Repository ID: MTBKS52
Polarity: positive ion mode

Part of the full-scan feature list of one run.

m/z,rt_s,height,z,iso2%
507.464,962,2.0e1,-,-
748.708,962,1.9e1,-,-
652.652,963,6.4e1,-,-
671.616,963,2.7e1,-,-
703.665,963,2.4e1,-,-
687.665,963,1.8e1,-,-
603.551,964,5.7e1,-,-
692.691,964,4.8e1,-,-
520.476,964,4.7e1,-,-
716.676,964,3.8e1,-,-
706.698,964,3.4e1,-,-
486.489,964,2.4e1,-,-
514.527,964,2.1e1,-,-
186.978,964,2.0e1,-,-
283.222,964,1.4e1,-,-
185.115,964,1.1e1,-,-
595.586,965,5.9e1,-,-
661.621,965,4.1e1,-,-
693.664,965,2.1e1,-,-
440.412,965,1.0e1,-,-
593.568,965,6.1e1,-,-
546.486,965,5.5e1,-,-
556.559,965,4.1e1,-,-
629.558,965,3.7e1,-,-
641.568,965,2.7e1,-,-
730.685,965,2.6e1,-,-
566.876,965,2.3e1,-,-
586.516,966,3.8e1,-,-
670.620,966,3.6e1,-,-
720.700,966,3.1e1,-,-
698.648,966,2.9e1,-,-
740.694,966,1.9e1,-,-
341.258,966,1.5e1,-,-
510.493,966,6.1e1,-,-
615.554,966,3.5e1,-,-
742.699,966,1.8e1,-,-
468.439,966,1.7e1,-,-
574.512,967,6.7e1,-,-
605.566,967,5.4e1,-,-
143.955,967,4.6e1,-,-
623.620,967,4.6e1,-,-
696.632,967,2.7e1,-,-
471.327,967,1.8e1,-,-
393.289,967,1.3e1,-,-
607.583,967,6.1e1,-,-
702.669,967,4.1e1,-,-
521.479,967,2.6e1,-,-
712.650,967,2.5e1,-,-
100.012,967,1.7e1,-,-
780.708,967,8.3e0,-,-
579.555,968,6.5e1,-,-
581.575,968,5.9e1,-,-
556.577,968,4.0e1,-,-
544.478,968,3.7e1,-,-
511.485,968,3.6e1,-,-
677.668,968,3.5e1,-,-
265.959,968,3.3e1,-,-
573.488,968,3.3e1,-,-
587.528,968,3.2e1,-,-
644.601,968,6.4e1,-,-
676.652,968,6.3e1,-,-
526.512,968,5.9e1,-,-
700.643,968,4.1e1,-,-
726.658,968,2.4e1,-,-
595.597,969,5.9e1,-,-
494.459,969,3.9e1,-,-
687.644,969,3.7e1,-,-
671.609,969,2.5e1,-,-
490.424,969,2.4e1,-,-
443.326,969,2.0e1,-,-
770.824,969,1.9e1,-,-
631.585,969,5.0e1,-,-
716.692,969,3.8e1,-,-
685.626,969,2.7e1,-,-
664.660,970,6.5e1,-,-
560.503,970,5.5e1,-,-
656.603,970,4.9e1,-,-
530.452,970,2.4e1,-,-
113.015,970,1.6e1,-,-
593.563,970,6.4e1,-,-
510.484,970,6.4e1,-,-
621.589,970,6.1e1,-,-
649.635,970,5.2e1,-,-
537.507,970,4.4e1,-,-
555.551,970,3.7e1,-,-
657.594,970,3.6e1,-,-
725.677,970,1.3e1,-,-
496.475,971,5.0e1,-,-
551.521,971,4.8e1,-,-
338.337,971,4.8e1,-,-
686.644,971,4.5e1,-,-
675.634,971,3.9e1,-,-
703.665,971,3.1e1,-,-
701.645,971,3.1e1,-,-
641.539,971,2.2e1,-,-
140.994,971,2.1e1,-,-
478.420,971,1.7e1,-,-
539.522,971,5.3e1,-,-
663.648,971,3.5e1,-,-
337.314,971,3.1e1,-,-
407.322,971,2.5e1,-,-
313.237,971,1.5e1,-,-
628.559,972,5.0e1,-,-
647.618,972,4.7e1,-,-
413.266,972,4.3e1,-,-
637.623,972,4.1e1,-,-
642.587,972,4.1e1,-,-
482.449,972,3.9e1,-,-
575.519,972,3.3e1,-,-
744.720,972,2.0e1,-,-
487.342,972,1.3e1,-,-
522.491,972,6.9e1,-,-
666.658,972,6.8e1,-,-
619.586,972,5.4e1,-,-
670.615,972,3.9e1,-,-
685.614,972,2.6e1,-,-
186.145,972,1.7e1,-,-
643.579,973,3.5e1,-,-
718.689,973,3.0e1,-,-
566.866,973,3.0e1,-,-
547.482,973,2.5e1,-,-
585.600,973,2.0e1,-,-
687.639,973,2.8e1,-,-
691.692,973,2.7e1,-,-
542.553,973,2.6e1,-,-
726.691,973,2.4e1,-,-
545.470,973,2.2e1,-,-
676.659,974,6.6e1,-,-
581.562,974,6.2e1,-,-
574.512,974,6.1e1,-,-
614.545,974,5.8e1,1,-
672.636,974,4.5e1,-,-
184.981,974,3.9e1,-,-
663.639,974,3.7e1,-,-
509.467,974,3.3e1,-,-
732.720,974,3.2e1,-,-
103.954,974,2.4e1,-,-
113.009,974,1.8e1,-,-
740.699,974,1.7e1,-,-
531.447,974,1.6e1,-,-
170.092,974,1.2e1,-,-
692.702,974,5.0e1,-,-
551.529,974,4.6e1,-,-
629.552,974,4.1e1,-,-
616.561,975,6.8e1,-,-
623.611,975,5.7e1,-,-
621.599,975,5.4e1,-,-
659.609,975,4.1e1,-,-
626.634,975,3.9e1,-,-
694.687,975,3.8e1,-,-
640.587,975,3.7e1,-,-
506.455,975,3.3e1,-,-
597.601,975,3.2e1,-,-
136.019,975,1.8e1,-,-
486.484,975,1.8e1,-,-
341.260,975,1.7e1,-,-
505.423,975,1.6e1,-,-
600.532,975,5.7e1,-,-
649.624,975,5.1e1,-,-
589.540,975,4.5e1,-,-
575.507,975,3.8e1,-,-
601.519,975,3.4e1,-,-
523.492,975,3.0e1,-,-
487.364,975,2.1e1,-,-
141.952,975,2.0e1,-,-
609.593,976,6.8e1,-,-
570.572,976,4.9e1,-,-
496.468,976,4.0e1,-,-
671.599,976,3.2e1,-,-
691.657,976,3.1e1,-,-
519.469,976,2.3e1,-,-
500.512,976,2.2e1,-,-
443.326,976,1.7e1,-,-
186.975,976,1.6e1,-,-
600.544,976,5.4e1,-,-
655.576,976,2.9e1,-,-
650.644,977,6.7e1,-,-
651.638,977,4.8e1,-,-
639.631,977,3.9e1,-,-
139.983,977,2.9e1,-,-
498.892,977,2.7e1,-,-
485.353,977,2.3e1,-,-
597.485,977,1.5e1,-,-
110.016,977,1.1e1,-,-
689.645,977,3.6e1,-,-
634.138,977,3.0e1,-,-
665.652,978,3.8e1,-,-
549.507,978,3.6e1,-,-
641.549,978,2.7e1,-,-
560.502,978,5.5e1,-,-
642.587,978,5.4e1,-,-
603.554,978,5.1e1,-,-
508.474,978,4.6e1,-,-
338.334,978,4.3e1,-,-
637.630,978,4.3e1,-,-
657.597,978,3.6e1,-,-
482.461,978,3.4e1,-,-
143.064,978,3.1e1,-,-
111.517,978,1.9e1,-,-
530.458,978,1.9e1,-,-
744.693,978,1.5e1,-,-
678.666,979,6.1e1,-,-
672.623,979,4.9e1,-,-
265.955,979,4.9e1,-,-
631.576,979,4.5e1,-,-
700.655,979,3.7e1,-,-
525.501,979,3.5e1,-,-
679.680,979,3.2e1,-,-
494.458,979,2.9e1,-,-
513.512,979,2.5e1,-,-
760.728,979,2.4e1,-,-
111.519,979,1.9e1,-,-
733.726,979,1.8e1,-,-
738.674,979,1.3e1,-,-
529.537,979,1.2e1,-,-
144.976,979,6.3e1,-,-
548.514,979,6.2e1,-,-
702.667,979,5.1e1,-,-
496.477,979,4.7e1,-,-
730.711,979,2.4e1,-,-
545.475,979,2.2e1,-,-
729.665,979,1.6e1,-,-
553.537,980,5.7e1,-,-
635.604,980,5.4e1,-,-
520.470,980,4.7e1,-,-
692.687,980,4.5e1,-,-
569.569,980,4.1e1,-,-
742.697,980,2.7e1,-,-
146.980,980,4.7e1,-,-
651.652,980,4.2e1,-,-
684.611,980,4.1e1,-,-
184.978,980,2.9e1,-,-
701.646,980,2.9e1,-,-
141.988,980,1.4e1,-,-
597.584,981,4.9e1,-,-
570.578,981,3.8e1,-,-
732.702,981,2.9e1,-,-
528.528,981,2.9e1,-,-
500.508,981,2.5e1,-,-
102.086,981,1.6e1,-,-
595.581,981,6.8e1,-,-
674.639,981,6.3e1,-,-
512.501,981,5.5e1,-,-
645.590,981,5.1e1,-,-
561.508,981,3.6e1,-,-
716.685,981,3.4e1,-,-
587.522,981,3.2e1,-,-
671.601,981,2.8e1,-,-
542.433,981,1.4e1,-,-
670.628,982,3.7e1,-,-
544.475,982,2.8e1,-,-
143.951,982,1.8e1,-,-
617.563,982,5.8e1,-,-
676.658,982,5.6e1,-,-
510.491,982,5.3e1,-,-
579.556,982,5.2e1,-,-
656.590,982,5.1e1,-,-
705.661,982,2.5e1,-,-
100.504,982,1.9e1,-,-
690.679,983,5.0e1,-,-
704.669,983,4.1e1,-,-
555.545,983,3.9e1,-,-
518.457,983,3.3e1,-,-
584.490,983,2.8e1,-,-
184.983,983,2.5e1,-,-
399.301,983,2.0e1,-,-
658.608,983,6.8e1,-,-
673.605,983,4.1e1,-,-
143.069,983,2.3e1,-,-
702.852,983,2.2e1,-,-
585.602,983,2.1e1,-,-
557.449,983,2.1e1,-,-
724.633,983,1.8e1,-,-
588.538,984,6.5e1,-,-
560.508,984,5.7e1,-,-
666.675,984,5.1e1,-,-
498.497,984,3.7e1,-,-
506.463,984,3.6e1,-,-
480.435,984,3.5e1,-,-
732.717,984,2.8e1,-,-
644.594,984,6.9e1,-,-
635.617,984,6.1e1,-,-
591.537,984,5.2e1,-,-
586.517,984,4.8e1,-,-
575.527,984,3.5e1,-,-
541.537,984,3.3e1,-,-
103.953,984,2.6e1,-,-
598.509,985,3.6e1,-,-
601.538,985,3.1e1,-,-
443.315,985,2.7e1,-,-
357.253,985,1.9e1,-,-
397.281,985,1.6e1,-,-
607.573,985,6.6e1,-,-
642.578,985,4.5e1,-,-
129.989,985,2.9e1,-,-
547.467,985,2.6e1,-,-
283.221,985,1.5e1,-,-
572.505,986,4.8e1,-,-
611.600,986,3.9e1,-,-
687.635,986,3.2e1,-,-
470.460,986,2.1e1,-,-
526.512,986,5.4e1,-,-
674.650,986,5.4e1,-,-
569.560,986,4.1e1,-,-
523.492,986,3.9e1,-,-
685.426,986,2.8e1,-,-
678.676,987,5.8e1,-,-
525.510,987,2.9e1,-,-
734.751,987,2.9e1,-,-
511.484,987,2.2e1,-,-
605.881,987,1.6e1,-,-
574.518,987,6.8e1,-,-
563.517,987,5.0e1,-,-
583.573,987,4.5e1,-,-
537.503,987,4.3e1,-,-
675.636,987,3.9e1,-,-
326.871,987,2.1e1,-,-
567.559,988,5.4e1,-,-
793.542,988,3.2e1,1,-
668.594,988,2.8e1,-,-
497.475,988,2.1e1,-,-
579.561,988,5.6e1,-,-
656.600,988,4.7e1,-,-
712.652,988,2.9e1,-,-
495.449,988,1.8e1,-,-
186.145,988,1.7e1,-,-
534.488,989,5.6e1,-,-
688.656,989,5.0e1,1,-
657.582,989,3.5e1,-,-
611.624,989,2.8e1,-,-
530.444,989,2.3e1,-,-
468.439,989,1.6e1,-,-
526.520,989,5.5e1,-,-
647.614,989,5.0e1,-,-
549.502,989,3.9e1,-,-
682.652,989,3.0e1,-,-
265.958,990,6.5e1,-,-
628.559,990,5.4e1,-,-
605.569,990,5.4e1,-,-
623.600,990,5.4e1,-,-
577.530,990,5.2e1,-,-
397.316,990,5.1e1,-,-
700.646,990,4.4e1,-,-
589.524,990,4.2e1,-,-
563.525,990,4.2e1,-,-
684.633,990,3.8e1,-,-
597.600,990,3.5e1,-,-
525.500,990,3.3e1,-,-
494.455,990,3.1e1,-,-
758.705,990,2.6e1,-,-
143.061,990,2.5e1,-,-
693.688,990,2.4e1,-,-
480.442,990,2.3e1,-,-
591.553,990,6.8e1,-,-
663.638,990,5.0e1,-,-
559.487,990,3.5e1,-,-
698.641,990,3.4e1,-,-
103.955,990,2.5e1,-,-
597.469,990,1.4e1,-,-
666.654,991,5.4e1,-,-
589.536,991,4.4e1,-,-
572.504,991,3.8e1,-,-
671.603,991,3.5e1,-,-
714.662,991,3.3e1,-,-
573.491,991,3.1e1,-,-
519.447,991,2.3e1,-,-
469.926,991,2.1e1,-,-
115.086,991,2.1e1,-,-
588.529,991,6.6e1,-,-
362.918,991,6.2e1,-,-
664.657,991,5.6e1,-,-
614.550,991,5.2e1,-,-
583.592,991,4.5e1,-,-
535.495,991,3.7e1,-,-
399.307,991,3.0e1,-,-
518.455,991,2.6e1,-,-
462.846,991,1.8e1,-,-
633.581,992,5.5e1,-,-
586.517,992,4.4e1,-,-
712.641,992,2.5e1,-,-
495.459,992,1.9e1,-,-
906.797,992,1.7e1,-,-
673.867,992,1.7e1,-,-
610.607,992,5.8e1,-,-
146.978,992,3.9e1,-,-
643.580,992,3.3e1,-,-
523.485,992,3.0e1,-,-
770.815,992,2.6e1,-,-
515.514,992,1.0e1,-,-
657.575,993,3.9e1,-,-
687.640,993,3.7e1,-,-
584.590,993,3.6e1,-,-
558.491,993,3.4e1,-,-
492.441,993,2.2e1,-,-
359.237,993,1.2e1,-,-
621.587,993,5.8e1,-,-
633.594,993,5.7e1,-,-
619.573,993,5.4e1,-,-
129.983,993,2.4e1,-,-
702.671,994,5.9e1,-,-
